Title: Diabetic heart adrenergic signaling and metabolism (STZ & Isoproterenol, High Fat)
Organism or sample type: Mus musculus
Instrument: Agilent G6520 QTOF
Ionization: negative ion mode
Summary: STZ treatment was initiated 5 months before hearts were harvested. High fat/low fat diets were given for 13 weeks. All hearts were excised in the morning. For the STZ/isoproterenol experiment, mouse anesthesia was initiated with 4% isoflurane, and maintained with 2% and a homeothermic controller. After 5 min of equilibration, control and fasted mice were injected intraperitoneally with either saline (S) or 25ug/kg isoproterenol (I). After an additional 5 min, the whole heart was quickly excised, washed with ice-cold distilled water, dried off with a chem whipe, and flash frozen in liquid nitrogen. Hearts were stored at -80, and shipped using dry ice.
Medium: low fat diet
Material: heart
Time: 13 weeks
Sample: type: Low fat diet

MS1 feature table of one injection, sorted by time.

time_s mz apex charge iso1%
1202 509.977 1.5e3 1 36
1202 639.932 1.3e3 1 33
1202 527.986 1.2e3 - -
1202 423.010 1.2e3 - -
1202 449.014 9.8e2 - -
1202 1078.102 8.7e2 - -
1203 360.060 3.5e3 - -
1203 561.955 3.5e3 1 39
1203 435.048 2.8e3 - -
1203 753.048 2.7e3 1 30
1203 1062.125 2.0e3 1 40
1203 150.971 1.6e3 - -
1203 192.979 1.4e3 - -
1203 701.079 1.3e3 1 26
1203 1040.142 1.3e3 - -
1203 386.007 1.2e3 - -
1203 732.047 1.2e3 1 61
1203 432.003 1.0e3 - -
1203 657.943 9.5e2 1 44
1203 439.032 9.0e2 - -
1204 704.125 4.1e3 1 31
1204 576.053 3.7e3 1 22
1204 828.961 1.3e3 - -
1204 707.114 9.3e2 - -
1205 813.048 1.5e3 - -
1205 835.026 8.6e2 - -
1205 516.032 8.6e2 - -
1206 604.046 3.1e3 1 19
1206 588.050 2.6e3 1 21
1206 485.970 2.2e3 - -
1206 545.935 1.1e3 - -
1206 487.978 1.1e3 - -
1206 529.972 1.1e3 - -
1207 459.032 2.8e3 - -
1207 585.949 1.7e3 - -
1207 603.937 1.4e3 - -
1207 601.924 1.3e3 - -
1208 459.983 3.7e3 1 15
1208 683.923 1.3e3 - -
1208 583.942 1.3e3 - -
1208 565.941 1.2e3 - -
1209 114.927 3.4e3 - -
1210 276.881 1.1e3 - -
1211 1033.906 3.2e3 1 31
1211 121.022 2.1e3 - -
1212 165.010 1.6e3 - -
1212 360.860 1.1e3 - -
1213 336.872 3.3e3 - -
1213 254.967 2.6e3 - -
1213 214.880 1.8e3 - -
1213 414.828 1.4e3 - -
1214 158.920 1.7e3 - -
1214 134.911 1.0e3 - -
1214 496.776 8.5e2 - -
1214 262.888 8.3e2 - -
1215 96.963 3.2e3 - -
1215 330.867 2.9e3 - -
1215 434.830 2.0e3 - -
1215 358.867 1.2e3 - -
1216 356.837 3.4e3 - -
1216 258.900 1.1e3 - -
1216 531.253 8.3e2 - -
1217 280.895 1.2e3 - -
1218 436.803 2.3e3 - -
1218 376.827 1.4e3 - -
1218 298.856 9.5e2 - -
1219 450.818 1.7e3 - -
1219 178.877 1.5e3 - -
1219 238.890 1.1e3 - -
1219 175.937 8.4e2 - -
1220 1017.936 2.6e3 1 34
1220 214.884 1.6e3 - -
1220 454.809 1.6e3 - -
1220 178.874 1.4e3 - -
1220 340.862 1.1e3 - -
1220 256.894 9.1e2 - -
1221 352.843 2.0e3 - -
1221 338.867 1.3e3 - -
1221 318.861 1.2e3 - -
1221 272.995 9.4e2 - -
1222 316.863 1.4e3 - -
1222 118.944 2.8e3 - -
1222 376.822 1.2e3 - -
1222 134.916 1.1e3 - -
1222 274.866 9.8e2 - -
1222 297.854 8.5e2 - -
1223 394.829 2.6e3 - -
1223 514.760 1.1e3 - -
1223 326.974 1.0e3 - -
1223 291.017 9.5e2 - -
1223 676.065 9.3e2 - -
1223 412.852 8.9e2 - -
1223 354.839 8.9e2 - -
1224 315.868 1.2e3 - -
1224 256.889 1.0e3 - -
1225 156.927 2.7e3 - -
1225 428.833 9.6e2 - -
1225 375.829 9.3e2 - -
1225 505.239 9.1e2 - -
1225 218.883 8.1e2 - -
